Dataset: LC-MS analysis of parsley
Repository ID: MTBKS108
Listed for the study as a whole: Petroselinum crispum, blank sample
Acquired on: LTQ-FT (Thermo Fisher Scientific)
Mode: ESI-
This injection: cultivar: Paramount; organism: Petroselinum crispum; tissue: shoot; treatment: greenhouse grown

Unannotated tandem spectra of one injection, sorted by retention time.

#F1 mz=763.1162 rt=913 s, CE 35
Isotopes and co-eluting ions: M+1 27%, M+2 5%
TALL	235.0419	420.6536	426.2693	571.2029	647.8681	660.7902
MEDIUM	259.0307	745.4628

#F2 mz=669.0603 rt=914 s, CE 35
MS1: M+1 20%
TALL	326.9919	477.0034
MEDIUM	571.2444
SHORT	191.1943	343.0247	458.7939	463.3057	476.1694	533.3505	565.1658

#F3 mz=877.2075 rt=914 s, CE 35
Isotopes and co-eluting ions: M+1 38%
TALL	647.1773	685.3552
MEDIUM	726.9009	858.7018
SHORT	474.8990	504.9636	779.0423	812.7368

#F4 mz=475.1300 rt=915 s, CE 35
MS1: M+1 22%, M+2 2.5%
TALL	456.8787
MEDIUM	371.0695	412.9939
SHORT	241.0278	341.1132	351.4319	384.9424	387.1455	394.8742	431.0316

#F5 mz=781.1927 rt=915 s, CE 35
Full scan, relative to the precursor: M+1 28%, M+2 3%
TALL	438.8861
MEDIUM	589.1514
SHORT	231.0578	290.8207	333.1634	335.1306	489.7397	550.6442	645.3981	682.9863

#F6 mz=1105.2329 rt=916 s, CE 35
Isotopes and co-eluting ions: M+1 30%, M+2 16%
TALL	570.7346	913.0983

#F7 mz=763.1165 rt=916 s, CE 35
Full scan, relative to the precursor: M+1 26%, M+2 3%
TALL	420.9331	674.0685
MEDIUM	572.8574	590.1472	746.3876

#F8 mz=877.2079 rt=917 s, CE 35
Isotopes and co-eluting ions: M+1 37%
TALL	647.3394
MEDIUM	639.1337	684.9943	779.2335
SHORT	462.6886	755.4291

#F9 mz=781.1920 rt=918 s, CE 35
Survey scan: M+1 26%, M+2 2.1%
TALL	438.9890
MEDIUM	588.9102	645.1453
SHORT	335.1688	437.9220	513.2038	646.7634	676.5581	719.1423	746.9483

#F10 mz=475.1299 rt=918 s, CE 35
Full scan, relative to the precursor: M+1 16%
TALL	456.8903
MEDIUM	341.0413	371.0180	412.9475	431.2470
SHORT	385.3119	395.0161	415.2123	439.0694	455.1526

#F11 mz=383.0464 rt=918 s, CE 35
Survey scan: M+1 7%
TALL	191.0505	322.9953	341.3300	365.1031
MEDIUM	248.9794	266.9761	295.0610	309.0189	321.3083
SHORT	145.9727

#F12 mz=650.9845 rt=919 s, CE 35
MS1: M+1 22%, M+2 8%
TALL	458.9681

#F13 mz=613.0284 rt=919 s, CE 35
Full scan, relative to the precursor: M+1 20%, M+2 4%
TALL	421.0076
SHORT	306.9760	316.9852	402.8535	594.5635

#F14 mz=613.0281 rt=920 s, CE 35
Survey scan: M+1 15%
TALL	421.0734
SHORT	402.9346	439.0026	594.3660

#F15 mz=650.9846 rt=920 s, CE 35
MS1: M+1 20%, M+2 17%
TALL	459.0006

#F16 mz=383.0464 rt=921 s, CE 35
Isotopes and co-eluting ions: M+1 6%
TALL	191.1557	341.2044
MEDIUM	173.1240	267.1259	292.8062	294.8690	323.2484	339.1211	364.8462
SHORT	279.2113

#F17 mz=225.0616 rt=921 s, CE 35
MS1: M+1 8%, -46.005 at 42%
TALL	179.0330
SHORT	160.9335	164.9840	181.0390

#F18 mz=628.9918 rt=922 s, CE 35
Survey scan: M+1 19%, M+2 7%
TALL	436.9067
SHORT	229.1378	332.8152	341.3655	403.2900	463.0891	526.1020	531.3486	557.4622	589.2830

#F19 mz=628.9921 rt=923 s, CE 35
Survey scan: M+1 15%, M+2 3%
TALL	436.8438
SHORT	305.2462	332.9719	403.1231	419.0074	435.4022	524.3099	567.2773	585.5723	610.4662

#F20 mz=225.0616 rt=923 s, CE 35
TALL	178.9749
SHORT	165.1404	181.0812	206.9873

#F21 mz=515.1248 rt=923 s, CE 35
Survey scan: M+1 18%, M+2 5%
TALL	341.3180	455.3516	473.2652	483.1586
MEDIUM	173.1004	411.0393	424.8680	428.8593	441.3328	497.0422

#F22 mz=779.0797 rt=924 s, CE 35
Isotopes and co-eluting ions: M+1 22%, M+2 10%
TALL	436.9332	587.2169
MEDIUM	265.0834	332.9631	470.9661	548.9614	719.5250
SHORT	435.0636	618.6733	681.5757

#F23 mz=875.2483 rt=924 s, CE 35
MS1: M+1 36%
TALL	646.3926	858.4388
MEDIUM	829.7037

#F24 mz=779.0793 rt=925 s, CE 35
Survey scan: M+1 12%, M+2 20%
TALL	437.0554	587.1157
MEDIUM	436.2388
SHORT	333.0667	401.0638	488.6555	585.9555	688.7709	700.2309	719.1002

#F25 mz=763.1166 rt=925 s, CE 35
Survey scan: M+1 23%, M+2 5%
TALL	661.0024	666.9639
MEDIUM	335.2664	422.9534	467.1770	534.9613	573.1340	675.4055	734.7432	737.3980

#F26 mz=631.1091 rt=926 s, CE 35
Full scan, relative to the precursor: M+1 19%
TALL	439.0743
MEDIUM	438.4628
SHORT	317.0294	323.9114	335.0125	380.9213	421.1437	497.0684	533.1294	613.1653

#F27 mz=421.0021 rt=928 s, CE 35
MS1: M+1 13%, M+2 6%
TALL	191.0118	191.9870
SHORT	173.1418	174.0688	241.0525	260.2974	299.7477	360.0507	386.2757	404.0310

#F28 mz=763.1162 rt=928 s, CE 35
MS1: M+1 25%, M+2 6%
TALL	420.8701
MEDIUM	297.1301	422.4758	423.4363	572.7938	667.2510	675.0838

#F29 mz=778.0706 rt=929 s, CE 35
TALL	436.0355	585.2596	586.0884
MEDIUM	417.4977	645.7877	716.7380
SHORT	552.8548	718.2751	731.6578

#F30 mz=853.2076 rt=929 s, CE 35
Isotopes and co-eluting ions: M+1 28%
TALL	508.1210	510.0158	510.8130	623.0319	660.8174	723.8969
MEDIUM	403.7234

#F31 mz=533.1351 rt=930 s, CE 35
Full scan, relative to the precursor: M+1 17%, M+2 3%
TALL	191.0268
SHORT	173.0709	331.1479	341.1288	429.1316	467.0798	501.1129

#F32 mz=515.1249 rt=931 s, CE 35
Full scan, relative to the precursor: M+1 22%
TALL	173.0603	341.0948	424.9171	473.2736
MEDIUM	157.1532	323.2855	382.9239	455.3156	483.2968	497.3915

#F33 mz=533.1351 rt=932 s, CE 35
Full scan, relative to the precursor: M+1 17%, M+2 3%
TALL	343.0353	436.9828
MEDIUM	238.9587	323.1182
SHORT	193.0417	298.9271	324.8654	342.3693	403.1014	516.5521

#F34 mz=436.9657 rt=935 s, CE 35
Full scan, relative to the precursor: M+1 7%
TALL	333.0236
MEDIUM	228.9090	315.0304	419.0336
SHORT	258.1003	259.1084	302.3235	331.8053	392.8682	400.9883

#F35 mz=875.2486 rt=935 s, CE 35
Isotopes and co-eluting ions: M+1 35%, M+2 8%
TALL	603.3922	645.0143

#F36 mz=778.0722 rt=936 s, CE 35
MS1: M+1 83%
TALL	586.0146
MEDIUM	435.9296	646.0955	699.1927
SHORT	642.0392	680.2165	718.3456	732.0504

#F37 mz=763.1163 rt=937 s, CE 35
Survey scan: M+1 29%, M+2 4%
TALL	421.1077
MEDIUM	317.1833	571.2045	591.5286	626.8189	662.2083	663.3421	664.4067
SHORT	628.9681	744.9282

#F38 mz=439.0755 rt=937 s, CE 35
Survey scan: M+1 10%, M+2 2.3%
TALL	334.0229	335.0812	420.9144
MEDIUM	419.9926
SHORT	191.0392	259.1418	272.9112	290.9282	317.0619	333.1760

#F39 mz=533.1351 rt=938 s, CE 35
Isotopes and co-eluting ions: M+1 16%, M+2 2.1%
TALL	341.8976	436.0365
MEDIUM	192.0903
SHORT	210.0149	238.1081	253.7319	400.0004	417.7319	430.3617	489.9448

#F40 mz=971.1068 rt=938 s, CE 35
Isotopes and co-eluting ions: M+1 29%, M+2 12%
TALL	891.1780

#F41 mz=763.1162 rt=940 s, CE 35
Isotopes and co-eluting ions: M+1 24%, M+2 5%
TALL	421.0450
MEDIUM	570.6758	664.1994	665.2233
SHORT	402.7219	573.2796	662.4271	701.0081

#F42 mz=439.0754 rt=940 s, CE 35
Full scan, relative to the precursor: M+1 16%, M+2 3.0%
TALL	335.0912
MEDIUM	191.0908	230.9386	259.0442	317.0256	333.9599	341.1133	403.1760	421.2021
SHORT	277.0468

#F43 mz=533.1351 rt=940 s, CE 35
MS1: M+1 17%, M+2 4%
TALL	436.0560
MEDIUM	190.9967	191.9695	341.8384
SHORT	237.7843	253.8692	343.8136	348.8630	387.8399	507.1585

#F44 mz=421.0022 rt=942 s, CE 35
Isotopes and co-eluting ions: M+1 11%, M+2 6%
TALL	190.9468
SHORT	173.0404	316.9275	402.9796

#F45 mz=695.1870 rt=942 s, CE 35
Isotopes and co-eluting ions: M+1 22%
TALL	371.0829	380.3033	502.9426
MEDIUM	248.8639	351.9554	469.2026	596.9040
SHORT	340.9426	353.1677	453.9243

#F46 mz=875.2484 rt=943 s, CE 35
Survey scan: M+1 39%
TALL	645.1313	857.3637
MEDIUM	438.8965

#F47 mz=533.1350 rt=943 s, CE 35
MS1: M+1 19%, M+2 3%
TALL	342.9894	436.9350
MEDIUM	323.1445
SHORT	191.1052	238.9029	324.7839	342.3459	390.1534	401.0332	516.9016

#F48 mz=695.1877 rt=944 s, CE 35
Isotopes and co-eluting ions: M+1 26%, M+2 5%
TALL	630.9813
MEDIUM	342.9165	445.2230	485.0875	531.3314	549.1108

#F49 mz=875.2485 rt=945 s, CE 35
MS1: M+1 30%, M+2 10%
TALL	644.5358	645.3730	683.0361

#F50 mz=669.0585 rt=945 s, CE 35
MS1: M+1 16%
TALL	477.0963
MEDIUM	326.9899	476.4431
SHORT	190.9785	456.9100	459.0446	475.0565	571.0837	650.3355	651.1882

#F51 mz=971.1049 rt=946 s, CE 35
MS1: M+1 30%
TALL	363.2469
MEDIUM	531.0373

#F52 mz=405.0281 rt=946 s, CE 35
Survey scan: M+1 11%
TALL	190.9609
MEDIUM	387.0553
SHORT	128.9982	172.9757	197.0076	213.0989	257.0879	283.0278	301.0012	386.2185

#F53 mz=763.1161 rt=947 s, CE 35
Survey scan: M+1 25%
TALL	421.0576	421.9449
MEDIUM	521.1710	528.8463	571.2597	572.5829
SHORT	458.9029

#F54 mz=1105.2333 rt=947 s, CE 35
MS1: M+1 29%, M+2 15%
TALL	975.7607
MEDIUM	1086.2633	1087.2432

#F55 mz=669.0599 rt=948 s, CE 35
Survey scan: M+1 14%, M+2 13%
TALL	327.0266	476.9518
MEDIUM	191.1303
SHORT	418.2281	439.7581	459.0250	474.8359	571.0876	622.8710	650.5729

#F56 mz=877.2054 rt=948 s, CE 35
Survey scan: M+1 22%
TALL	684.9437
MEDIUM	478.9423	644.8979	647.4341

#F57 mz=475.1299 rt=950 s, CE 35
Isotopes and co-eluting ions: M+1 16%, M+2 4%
TALL	456.9778
MEDIUM	370.9495	413.0898
SHORT	268.9958	324.9214	341.2357	368.8322	386.4679	430.9959	438.8785

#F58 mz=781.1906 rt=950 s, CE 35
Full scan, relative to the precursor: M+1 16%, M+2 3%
TALL	439.0166
SHORT	231.1395	246.7827	272.8467	317.1396	334.9483	436.7375	589.0255	683.1688	738.7160

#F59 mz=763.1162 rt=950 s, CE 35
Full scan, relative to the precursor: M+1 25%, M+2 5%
TALL	421.1529
MEDIUM	404.1547	422.0258	468.1116
SHORT	555.0666

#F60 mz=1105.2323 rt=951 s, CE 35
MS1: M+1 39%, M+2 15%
TALL	1085.7661
MEDIUM	762.9052
